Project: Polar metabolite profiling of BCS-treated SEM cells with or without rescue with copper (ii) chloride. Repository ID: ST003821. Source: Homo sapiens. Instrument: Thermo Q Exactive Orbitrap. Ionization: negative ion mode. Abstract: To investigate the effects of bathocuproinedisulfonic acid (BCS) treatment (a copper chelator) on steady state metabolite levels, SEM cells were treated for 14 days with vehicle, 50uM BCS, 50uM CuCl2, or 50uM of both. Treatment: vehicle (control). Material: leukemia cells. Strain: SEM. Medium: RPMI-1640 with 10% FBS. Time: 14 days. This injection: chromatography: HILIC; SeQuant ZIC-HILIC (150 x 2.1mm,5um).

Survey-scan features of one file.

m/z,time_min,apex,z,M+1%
397.080,10.63,2.4e5,-,-
215.033,10.63,2.3e5,-,-
141.019,10.63,2.0e5,-,-
319.067,10.63,1.9e5,-,-
241.031,10.63,1.6e5,-,-
389.074,10.63,1.6e5,-,-
127.076,10.63,1.3e5,-,-
86.025,10.63,1.3e5,-,-
229.012,10.63,1.3e5,-,-
235.014,10.63,1.3e5,-,-
155.035,10.63,1.2e5,-,-
238.979,10.63,1.2e5,-,-
144.030,10.63,1.1e5,-,-
153.019,10.63,9.9e4,-,-
241.036,10.63,9.7e4,-,-
375.057,10.63,9.7e4,-,-
358.956,10.65,2.5e5,1,11
331.067,10.65,1.3e5,-,-
293.052,10.66,5.1e5,1,14
198.986,10.66,4.3e5,-,-
337.042,10.66,3.9e5,1,18
280.978,10.66,3.6e5,-,-
233.030,10.66,3.5e5,-,-
367.106,10.66,3.5e5,1,17
307.067,10.66,2.5e5,-,-
376.998,10.66,2.2e5,-,-
349.078,10.66,2.0e5,1,29
221.013,10.66,2.0e5,-,-
172.025,10.66,1.7e5,-,-
239.077,10.66,1.6e5,-,-
143.035,10.66,1.5e5,-,-
159.030,10.66,1.5e5,-,-
219.036,10.66,1.4e5,-,-
111.045,10.66,1.4e5,-,-
393.012,10.66,1.3e5,-,-
395.064,10.66,1.3e5,-,-
205.053,10.66,1.3e5,-,-
353.091,10.66,1.1e5,-,-
361.078,10.66,1.1e5,1,14
243.015,10.66,1.1e5,-,-
206.031,10.66,1.0e5,-,-
256.046,10.66,9.9e4,-,-
360.011,10.66,9.6e4,-,-
364.057,10.68,6.3e5,-,-
395.027,10.68,4.1e5,-,-
282.034,10.68,2.0e5,-,-
293.069,10.68,1.3e5,-,-
401.032,10.68,1.0e5,-,-
161.046,10.68,1.8e6,1,6
177.004,10.68,1.3e6,1,7
359.120,10.68,8.3e5,1,12
283.030,10.68,7.0e5,-,-
175.025,10.68,6.9e5,-,-
201.038,10.68,6.8e5,-,-
187.025,10.68,6.7e5,-,-
407.084,10.68,5.8e5,1,20
205.035,10.68,5.1e5,-,-
259.023,10.68,3.6e5,-,-
125.024,10.68,3.4e5,-,-
261.025,10.68,3.2e5,-,-
131.035,10.68,2.8e5,-,-
251.041,10.68,2.5e5,-,-
398.981,10.68,1.8e5,-,-
228.051,10.68,1.7e5,-,-
88.988,10.68,1.6e5,-,-
299.015,10.68,1.3e5,-,-
394.032,10.70,1.1e5,-,-
363.002,10.71,1.8e6,1,9
351.038,10.71,8.7e5,1,11
377.017,10.71,8.4e5,1,12
221.030,10.71,7.2e5,-,-
318.015,10.71,6.5e5,-,-
362.006,10.71,5.8e5,-,-
320.068,10.71,5.8e5,-,-
349.022,10.71,5.3e5,-,-
333.028,10.71,4.4e5,1,14
263.041,10.71,4.2e5,-,-
133.008,10.71,3.3e5,-,-
321.027,10.71,2.6e5,-,-
235.992,10.71,2.6e5,-,-
133.054,10.71,2.0e5,-,-
376.021,10.71,1.9e5,-,-
396.971,10.71,1.9e5,-,-
379.069,10.71,1.6e5,-,-
247.026,10.71,1.6e5,-,-
189.004,10.71,1.2e5,-,-
348.026,10.71,1.2e5,-,-
369.031,10.71,1.1e5,-,-
96.985,10.71,9.8e4,-,-
350.042,10.73,1.9e5,-,-
332.031,10.73,1.3e5,-,-
236.988,10.73,9.8e5,1,3
307.048,10.73,3.8e5,1,6
313.969,10.73,1.5e5,-,-
112.986,10.73,1.4e5,-,-
306.052,10.73,1.2e5,-,-
118.041,10.73,9.8e4,-,-
275.022,10.76,1.6e6,1,11
135.019,10.76,8.2e5,-,-
274.025,10.76,4.1e5,-,-
